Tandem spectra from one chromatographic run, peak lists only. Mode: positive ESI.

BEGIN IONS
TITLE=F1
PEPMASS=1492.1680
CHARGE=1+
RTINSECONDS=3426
774.664 999
718.618 837
788.687 145
732.646 127
957.706 79
1433.155 57
901.689 45
END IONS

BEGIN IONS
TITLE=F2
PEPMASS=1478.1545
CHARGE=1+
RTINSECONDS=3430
760.706 999
718.668 931
732.703 171
774.731 153
758.661 116
744.700 99
734.748 93
759.702 86
943.741 65
901.802 58
END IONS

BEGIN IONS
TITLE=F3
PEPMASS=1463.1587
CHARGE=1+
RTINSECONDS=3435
720.652 999
744.644 566
721.639 520
745.641 444
734.628 127
758.634 125
719.642 112
927.705 84
746.649 82
759.768 81
END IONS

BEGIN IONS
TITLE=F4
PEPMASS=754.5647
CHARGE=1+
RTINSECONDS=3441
365.289 999
364.271 812
390.345 518
366.279 476
736.638 436
391.311 424
389.346 257
613.617 180
695.568 138
711.559 127
END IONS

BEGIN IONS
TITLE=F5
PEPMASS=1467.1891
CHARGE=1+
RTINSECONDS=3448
720.661 999
746.695 997
721.677 684
747.673 539
760.703 170
722.632 155
745.690 153
734.709 147
929.717 87
1408.131 85
END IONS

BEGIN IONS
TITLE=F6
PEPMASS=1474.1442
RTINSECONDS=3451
744.693 999
730.722 966
756.822 306
895.774 296
718.587 264
927.837 239
938.946 216
728.903 211
754.873 193
1412.382 153
END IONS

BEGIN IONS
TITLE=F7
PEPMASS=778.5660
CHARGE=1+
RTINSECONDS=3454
393.323 999
392.333 785
390.295 665
394.313 409
386.307 334
760.622 320
389.327 273
385.311 214
387.293 176
759.626 145
END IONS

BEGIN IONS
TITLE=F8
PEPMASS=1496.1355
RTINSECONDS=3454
748.697 999
747.720 966
749.773 494
746.653 392
720.679 254
721.701 241
762.834 222
774.705 184
775.712 143
761.807 140
END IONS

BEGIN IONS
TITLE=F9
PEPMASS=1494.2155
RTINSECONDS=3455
747.701 999
746.726 874
748.662 308
761.708 156
760.726 117
930.738 95
929.720 65
745.974 63
762.715 49
720.584 45
END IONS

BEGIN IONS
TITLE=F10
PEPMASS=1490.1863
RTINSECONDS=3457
746.717 999
744.709 673
760.770 115
745.860 113
758.714 101
927.730 85
1431.187 64
770.728 56
720.703 52
END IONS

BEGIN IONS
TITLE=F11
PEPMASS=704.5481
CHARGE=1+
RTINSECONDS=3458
365.323 999
364.340 724
366.318 486
686.652 303
340.348 278
339.326 186
341.355 167
685.620 126
391.353 101
390.320 66
END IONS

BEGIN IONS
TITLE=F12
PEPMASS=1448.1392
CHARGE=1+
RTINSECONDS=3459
746.691 999
745.710 171
744.630 107
604.676 100
603.685 51
END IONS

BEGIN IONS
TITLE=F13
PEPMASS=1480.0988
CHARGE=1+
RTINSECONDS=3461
746.571 999
720.669 834
760.741 606
734.629 570
747.640 385
733.651 280
748.689 158
732.647 158
1421.256 115
917.840 101
END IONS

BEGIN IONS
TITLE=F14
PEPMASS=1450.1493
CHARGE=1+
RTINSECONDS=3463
747.702 999
746.772 634
748.673 546
703.616 136
605.656 107
704.796 102
929.725 101
732.804 73
718.724 64
679.593 62
END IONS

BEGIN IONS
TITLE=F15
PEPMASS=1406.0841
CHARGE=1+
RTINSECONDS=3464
703.684 999
702.698 626
704.656 486
364.317 392
365.302 243
925.957 218
339.342 214
926.848 181
562.681 165
561.628 159
END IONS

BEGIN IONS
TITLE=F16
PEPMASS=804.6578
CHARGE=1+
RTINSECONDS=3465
605.616 999
746.682 297
419.321 224
418.327 162
420.343 107
386.293 71
619.640 68
635.686 61
786.575 48
387.339 42
END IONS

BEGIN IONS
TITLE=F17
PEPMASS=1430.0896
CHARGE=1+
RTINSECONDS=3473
728.611 999
702.648 587
390.318 388
950.909 372
339.359 219
364.278 181
587.691 148
561.628 104
710.719 60
726.772 42
END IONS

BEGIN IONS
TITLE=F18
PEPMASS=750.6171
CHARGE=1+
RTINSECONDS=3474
184.073 999
186.077 457
185.077 419
164.008 271
120.966 254
707.498 171
441.237 124
187.081 95
609.521 92
412.259 68
END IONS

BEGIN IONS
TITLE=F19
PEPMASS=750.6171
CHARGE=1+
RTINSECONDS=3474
707.558 999
183.966 372
184.987 174
185.985 157
412.267 107
364.211 73
609.548 66
187.059 45
627.594 45
390.324 43
END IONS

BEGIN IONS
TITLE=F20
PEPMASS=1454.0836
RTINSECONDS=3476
752.654 999
702.578 404
364.262 294
751.862 283
974.877 172
750.654 169
392.281 158
611.693 151
952.865 108
389.401 93
END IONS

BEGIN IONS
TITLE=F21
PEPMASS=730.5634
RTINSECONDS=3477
340.293 999
339.289 571
341.295 536
184.073 338
391.280 160
390.276 123
392.283 77
END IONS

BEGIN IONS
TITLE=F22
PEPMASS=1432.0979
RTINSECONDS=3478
729.651 999
728.641 996
703.595 749
390.258 726
730.601 570
704.625 455
391.288 436
952.954 428
563.572 407
702.514 382
END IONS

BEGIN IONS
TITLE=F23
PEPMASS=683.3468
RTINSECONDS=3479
309.238 999
666.403 599
665.689 232
340.007 217
537.518 216
584.578 185
291.290 149
562.615 132
563.663 121
559.673 119
END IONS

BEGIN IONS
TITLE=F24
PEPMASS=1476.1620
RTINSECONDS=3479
732.795 999
744.699 509
746.919 397
868.802 201
772.715 189
758.852 156
730.675 137
704.519 110
823.290 109
749.346 108
END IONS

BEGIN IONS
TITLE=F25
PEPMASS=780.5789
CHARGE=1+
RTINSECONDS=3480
184.073 999
236.237 282
146.982 192
617.551 187
639.520 172
721.518 161
164.008 157
597.487 137
264.268 120
97.101 87
END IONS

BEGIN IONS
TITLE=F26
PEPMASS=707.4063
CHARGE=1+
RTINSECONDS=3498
351.331 999
690.439 405
321.989 349
333.308 308
689.813 158
183.979 148
566.626 104
565.626 44
END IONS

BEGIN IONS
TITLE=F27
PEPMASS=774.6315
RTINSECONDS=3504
184.033 999
731.633 723
185.010 188
633.662 127
414.321 58
651.647 50
END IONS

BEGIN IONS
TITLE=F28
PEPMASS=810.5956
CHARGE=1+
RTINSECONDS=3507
146.982 999
627.532 873
605.551 553
184.073 436
751.525 282
810.599 122
467.254 58
END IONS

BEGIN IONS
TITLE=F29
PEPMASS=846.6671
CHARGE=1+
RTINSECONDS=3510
788.648 999
787.635 413
661.675 298
184.010 158
786.707 76
705.675 45
660.791 40
END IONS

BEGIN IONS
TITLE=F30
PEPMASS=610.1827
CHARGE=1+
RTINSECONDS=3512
355.070 999
221.084 294
285.010 215
281.051 191
149.045 140
400.985 138
299.062 131
266.999 106
415.037 103
239.095 96
END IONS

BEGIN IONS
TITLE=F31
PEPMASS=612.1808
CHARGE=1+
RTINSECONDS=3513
357.068 999
355.070 667
356.070 486
221.084 352
149.045 240
285.010 200
402.982 185
281.051 164
287.007 144
223.081 137
END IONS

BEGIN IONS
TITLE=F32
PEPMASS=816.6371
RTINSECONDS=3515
184.034 999
185.002 290
757.681 110
186.005 105
773.653 40
END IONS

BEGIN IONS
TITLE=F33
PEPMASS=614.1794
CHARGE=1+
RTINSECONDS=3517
357.068 999
359.066 526
358.068 473
356.071 279
221.084 242
223.081 238
287.007 218
283.048 190
149.045 189
355.070 188
END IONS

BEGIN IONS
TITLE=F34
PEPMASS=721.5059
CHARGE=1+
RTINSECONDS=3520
183.989 999
184.969 198
581.684 180
580.675 137
663.573 89
579.761 40
END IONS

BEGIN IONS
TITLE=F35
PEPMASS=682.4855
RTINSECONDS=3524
665.634 999
664.753 280
311.372 133
559.716 94
647.374 81
425.200 78
622.644 78
673.660 73
349.199 70
165.117 69
END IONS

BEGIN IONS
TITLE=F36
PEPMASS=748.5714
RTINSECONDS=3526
607.689 999
184.039 464
606.717 150
185.009 107
605.791 94
END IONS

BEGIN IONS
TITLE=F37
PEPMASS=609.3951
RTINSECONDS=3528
355.070 999
497.272 907
553.335 652
496.270 445
221.084 192
552.334 156
609.397 134
281.051 120
285.009 118
415.037 111
END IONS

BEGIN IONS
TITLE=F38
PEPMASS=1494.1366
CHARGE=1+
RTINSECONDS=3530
747.742 999
606.722 950
746.688 575
605.699 451
748.749 431
607.662 381
706.634 169
788.816 166
734.954 113
761.762 78
END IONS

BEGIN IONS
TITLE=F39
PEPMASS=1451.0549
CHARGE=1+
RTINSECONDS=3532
747.729 999
606.621 993
746.619 920
704.717 888
605.683 772
607.703 702
703.665 683
705.721 532
563.596 428
748.694 335
END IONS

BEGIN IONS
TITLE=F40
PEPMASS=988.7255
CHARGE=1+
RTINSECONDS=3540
970.915 999
646.875 441
352.193 281
826.156 213
831.696 131
777.451 126
689.613 116
826.951 114
883.697 108
380.141 103
END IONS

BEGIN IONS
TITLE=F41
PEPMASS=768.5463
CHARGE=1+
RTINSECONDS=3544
627.533 999
605.551 921
164.008 883
120.966 470
184.074 351
709.515 227
725.509 205
563.541 115
146.982 114
441.238 88
END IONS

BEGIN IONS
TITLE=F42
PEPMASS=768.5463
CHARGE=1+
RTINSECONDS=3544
725.593 999
627.624 719
709.623 540
407.380 66
588.660 60
406.342 53
645.646 53
708.689 44
END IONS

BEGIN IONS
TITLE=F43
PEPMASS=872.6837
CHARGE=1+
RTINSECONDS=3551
184.073 999
309.279 678
790.531 107
731.601 55
END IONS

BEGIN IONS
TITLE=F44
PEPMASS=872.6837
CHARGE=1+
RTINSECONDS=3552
731.591 999
814.697 894
687.767 664
309.241 515
813.686 341
790.563 268
854.804 169
812.484 166
184.058 154
464.443 150
END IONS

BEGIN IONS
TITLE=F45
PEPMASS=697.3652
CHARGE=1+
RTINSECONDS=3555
323.336 999
680.270 696
340.027 274
305.322 209
678.770 42
END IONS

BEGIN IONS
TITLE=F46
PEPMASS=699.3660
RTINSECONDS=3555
682.378 999
323.319 837
325.326 801
681.712 415
324.353 394
342.026 246
280.330 204
339.987 174
305.327 161
307.350 135
END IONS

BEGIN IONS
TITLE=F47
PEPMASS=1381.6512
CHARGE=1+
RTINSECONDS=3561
815.761 999
814.805 655
688.674 283
1101.076 261
1279.283 221
1286.952 217
1321.027 179
594.428 175
794.778 171
773.731 165
END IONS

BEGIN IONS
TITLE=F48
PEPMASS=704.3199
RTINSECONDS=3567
563.555 999
365.299 963
364.286 862
183.966 828
366.334 408
686.839 368
685.673 253
378.398 179
340.288 176
341.385 174
END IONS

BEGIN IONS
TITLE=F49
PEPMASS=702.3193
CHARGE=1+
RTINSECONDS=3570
364.282 999
339.341 284
684.583 137
392.404 53
END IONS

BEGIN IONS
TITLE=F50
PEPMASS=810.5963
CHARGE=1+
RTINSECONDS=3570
146.982 999
627.532 747
184.073 559
605.551 533
751.525 196
810.600 72
467.254 58
END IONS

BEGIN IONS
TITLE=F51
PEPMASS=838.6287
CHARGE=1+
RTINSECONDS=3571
778.663 999
779.642 791
183.989 755
653.646 272
654.645 181
655.677 145
777.665 76
END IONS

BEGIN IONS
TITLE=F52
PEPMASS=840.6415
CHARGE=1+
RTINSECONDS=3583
183.998 999
655.664 688
781.659 107
780.776 42
185.050 40
END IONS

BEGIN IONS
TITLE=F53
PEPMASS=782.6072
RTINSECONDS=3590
146.982 999
184.073 911
723.532 444
599.492 283
577.573 223
418.340 198
577.499 183
419.343 162
417.337 90
392.324 82
END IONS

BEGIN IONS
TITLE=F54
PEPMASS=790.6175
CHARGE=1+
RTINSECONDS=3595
184.073 999
185.077 237
186.078 188
387.290 53
668.595 42
END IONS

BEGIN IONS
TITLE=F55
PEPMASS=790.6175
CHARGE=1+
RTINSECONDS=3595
406.385 999
432.411 491
387.357 352
607.677 319
184.030 212
774.675 199
651.683 136
361.324 99
733.679 95
185.027 71
END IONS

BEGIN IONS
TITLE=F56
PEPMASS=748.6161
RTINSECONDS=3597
184.014 999
607.674 506
184.999 209
364.323 102
186.016 72
606.681 52
385.310 42
END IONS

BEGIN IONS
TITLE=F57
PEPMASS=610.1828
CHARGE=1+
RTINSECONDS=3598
355.070 999
221.084 301
285.010 211
281.051 190
400.984 153
299.062 137
149.045 132
239.095 107
266.999 102
415.037 100
END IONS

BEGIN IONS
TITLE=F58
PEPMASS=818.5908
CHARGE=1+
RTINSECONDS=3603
184.073 999
146.982 137
185.077 112
186.078 99
125.000 63
END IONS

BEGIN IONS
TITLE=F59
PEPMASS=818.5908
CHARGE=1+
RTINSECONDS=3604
633.610 999
759.580 509
432.331 310
387.287 92
677.632 90
775.689 82
183.959 62
800.721 48
END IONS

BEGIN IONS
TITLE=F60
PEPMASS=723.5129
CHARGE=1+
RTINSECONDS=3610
184.073 999
185.077 331
146.982 241
186.078 161
577.571 44
END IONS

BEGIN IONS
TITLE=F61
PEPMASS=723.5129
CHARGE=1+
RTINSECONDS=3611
599.591 999
577.624 519
183.959 452
706.472 206
705.717 135
184.961 127
664.518 96
186.016 70
339.993 58
625.690 53
END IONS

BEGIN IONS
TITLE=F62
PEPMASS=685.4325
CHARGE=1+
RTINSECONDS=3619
294.325 999
667.855 811
430.251 472
429.235 337
266.257 296
538.700 215
668.722 200
355.081 169
587.725 157
586.766 145
END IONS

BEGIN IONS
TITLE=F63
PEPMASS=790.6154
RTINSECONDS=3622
184.008 999
605.671 702
185.033 205
END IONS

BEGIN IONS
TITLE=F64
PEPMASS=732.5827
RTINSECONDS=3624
184.073 999
368.324 671
369.327 463
367.321 358
340.293 237
341.296 148
339.289 139
365.265 103
364.261 67
366.268 51
END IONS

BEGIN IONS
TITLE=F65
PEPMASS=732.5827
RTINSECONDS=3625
365.319 999
364.315 754
366.308 528
393.357 422
714.679 414
368.378 347
392.369 308
394.343 266
369.382 226
367.368 190
END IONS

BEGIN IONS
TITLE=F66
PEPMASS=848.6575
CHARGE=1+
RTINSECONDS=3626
848.659 999
184.074 300
END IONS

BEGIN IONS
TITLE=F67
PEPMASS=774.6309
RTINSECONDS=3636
184.016 999
184.975 194
774.631 163
505.427 52
END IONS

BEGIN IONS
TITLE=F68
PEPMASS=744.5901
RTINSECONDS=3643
184.034 999
603.655 459
406.350 109
504.472 77
726.778 42
END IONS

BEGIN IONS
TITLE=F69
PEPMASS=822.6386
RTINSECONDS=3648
681.693 999
184.007 894
763.698 279
762.710 158
554.459 66
END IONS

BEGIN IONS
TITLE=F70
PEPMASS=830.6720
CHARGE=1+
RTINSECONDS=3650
446.362 999
447.365 956
183.993 585
813.685 282
385.261 235
386.257 205
646.679 82
632.695 80
690.601 75
773.635 44
END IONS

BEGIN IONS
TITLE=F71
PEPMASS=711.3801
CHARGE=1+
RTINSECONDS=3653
337.294 999
565.595 962
587.575 459
694.397 447
339.988 267
319.292 243
612.569 243
590.564 197
693.731 176
591.713 151
END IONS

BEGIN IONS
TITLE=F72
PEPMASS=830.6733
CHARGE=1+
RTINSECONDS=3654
446.377 999
385.379 218
183.992 178
812.780 141
645.615 56
689.713 47
631.643 47
787.757 42
END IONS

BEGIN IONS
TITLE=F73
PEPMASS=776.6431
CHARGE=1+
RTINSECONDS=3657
183.999 999
652.703 325
184.996 177
185.987 43
END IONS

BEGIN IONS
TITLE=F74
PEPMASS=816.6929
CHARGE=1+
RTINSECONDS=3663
184.073 999
185.077 286
186.078 185
END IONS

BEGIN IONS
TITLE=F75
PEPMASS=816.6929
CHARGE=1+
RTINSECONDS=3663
184.030 999
185.021 399
798.856 262
186.027 254
773.653 58
END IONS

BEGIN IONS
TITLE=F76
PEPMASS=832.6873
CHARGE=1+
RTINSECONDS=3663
184.073 999
185.077 162
125.000 73
186.078 43
146.981 40
END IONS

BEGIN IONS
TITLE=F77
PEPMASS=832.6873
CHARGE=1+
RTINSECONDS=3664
692.699 999
634.528 259
447.341 207
774.510 201
446.392 196
648.767 135
815.786 114
824.437 102
691.911 95
388.379 86
END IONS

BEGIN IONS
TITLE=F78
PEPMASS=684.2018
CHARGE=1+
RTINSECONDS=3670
341.018 999
359.029 738
355.070 697
221.084 478
429.089 414
149.045 280
225.043 280
281.051 180
285.010 177
400.985 166
END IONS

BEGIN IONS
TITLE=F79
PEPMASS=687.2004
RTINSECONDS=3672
432.087 999
343.015 946
357.068 909
431.087 868
342.018 828
361.026 774
356.071 737
221.084 682
430.089 647
358.068 633
END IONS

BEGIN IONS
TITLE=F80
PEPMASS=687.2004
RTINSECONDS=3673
432.108 999
431.139 782
430.148 625
429.136 296
341.267 227
356.096 170
357.099 157
358.112 133
342.112 121
355.108 108
END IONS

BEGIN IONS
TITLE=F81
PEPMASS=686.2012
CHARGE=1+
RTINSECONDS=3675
341.017 999
343.016 977
361.026 759
221.084 706
359.028 659
357.068 646
355.070 539
149.045 535
431.087 524
342.018 486
END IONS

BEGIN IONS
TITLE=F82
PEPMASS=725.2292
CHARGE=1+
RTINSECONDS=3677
364.280 999
365.297 327
361.301 283
681.666 249
707.751 244
706.725 169
666.676 146
362.352 132
627.685 105
600.675 90
END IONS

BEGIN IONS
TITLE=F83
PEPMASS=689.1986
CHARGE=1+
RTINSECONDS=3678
343.015 999
344.016 958
149.045 827
362.027 817
361.025 713
151.042 639
227.039 557
221.085 526
345.014 525
223.081 515
END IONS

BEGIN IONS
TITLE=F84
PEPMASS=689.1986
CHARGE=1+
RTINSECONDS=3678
432.128 999
433.110 677
434.099 674
431.135 568
430.168 217
358.092 205
357.127 181
359.074 110
343.002 92
360.081 90
END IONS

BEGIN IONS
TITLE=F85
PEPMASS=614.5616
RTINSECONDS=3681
597.656 999
579.641 952
314.302 439
340.341 320
315.310 273
341.343 253
313.292 243
339.327 154
596.731 148
595.812 91
END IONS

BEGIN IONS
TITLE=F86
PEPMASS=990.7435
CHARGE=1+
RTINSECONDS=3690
972.651 999
648.812 744
828.850 289
930.643 242
932.912 211
955.031 155
722.158 142
529.906 129
810.811 111
522.658 104
END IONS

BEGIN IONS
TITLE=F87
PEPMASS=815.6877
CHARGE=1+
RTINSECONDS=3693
184.021 999
184.978 266
797.825 232
185.999 94
END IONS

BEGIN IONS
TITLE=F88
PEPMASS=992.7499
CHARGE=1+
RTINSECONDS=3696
649.740 999
975.845 836
974.844 769
650.824 680
810.695 543
648.766 426
974.068 367
627.602 283
638.461 232
668.697 212
END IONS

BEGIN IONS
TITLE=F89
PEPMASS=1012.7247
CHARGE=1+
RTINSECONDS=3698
1012.727 999
850.674 137
851.678 14
END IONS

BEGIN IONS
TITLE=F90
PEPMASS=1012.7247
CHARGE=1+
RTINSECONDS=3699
850.867 999
851.864 157
END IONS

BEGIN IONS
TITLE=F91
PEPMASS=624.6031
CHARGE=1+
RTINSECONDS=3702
221.084 999
225.043 552
295.103 309
239.096 294
149.045 279
281.051 262
207.033 177
299.061 169
369.122 128
147.065 120
END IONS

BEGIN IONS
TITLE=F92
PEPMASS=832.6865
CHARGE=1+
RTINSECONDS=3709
184.073 999
387.289 424
361.274 173
446.340 106
472.354 76
185.077 56
348.363 55
374.377 47
95.085 46
119.086 44
END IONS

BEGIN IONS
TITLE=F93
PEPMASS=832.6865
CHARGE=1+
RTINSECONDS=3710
446.397 999
472.422 968
387.324 284
814.718 266
474.534 181
633.672 137
361.388 104
691.717 99
647.735 92
773.612 88
END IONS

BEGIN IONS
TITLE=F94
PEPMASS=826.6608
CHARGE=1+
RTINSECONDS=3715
183.950 999
685.648 490
184.958 161
627.616 153
725.634 62
767.609 60
766.681 51
END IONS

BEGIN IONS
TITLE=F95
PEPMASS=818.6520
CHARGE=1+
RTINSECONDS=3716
184.014 999
633.739 444
185.047 313
434.442 239
186.040 169
800.781 112
759.696 85
385.406 65
END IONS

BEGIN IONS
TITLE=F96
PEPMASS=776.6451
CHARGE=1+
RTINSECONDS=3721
184.013 999
185.032 212
652.745 113
186.029 54
END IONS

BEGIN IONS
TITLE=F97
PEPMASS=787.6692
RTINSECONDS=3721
184.021 999
625.775 325
769.752 125
663.748 74
624.811 70
184.955 41
END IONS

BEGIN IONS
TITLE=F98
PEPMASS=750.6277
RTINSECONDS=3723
184.073 999
185.077 261
626.585 135
186.078 112
END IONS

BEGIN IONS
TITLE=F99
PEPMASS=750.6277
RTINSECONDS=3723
184.021 999
185.004 264
626.655 101
185.984 100
END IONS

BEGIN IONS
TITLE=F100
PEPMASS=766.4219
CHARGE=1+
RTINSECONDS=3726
184.073 999
164.008 211
120.966 149
668.475 149
723.530 138
146.982 109
294.316 76
295.319 67
185.077 58
603.576 57
END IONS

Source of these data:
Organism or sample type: Homo sapiens
Instrument: LTQ Orbitrap Velos
Run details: method: lipidomics, positive mode; material: Calu-3 2B4 cells; time: 0 hours; treatment: MERS-CoV delta16 mutant infection
Title: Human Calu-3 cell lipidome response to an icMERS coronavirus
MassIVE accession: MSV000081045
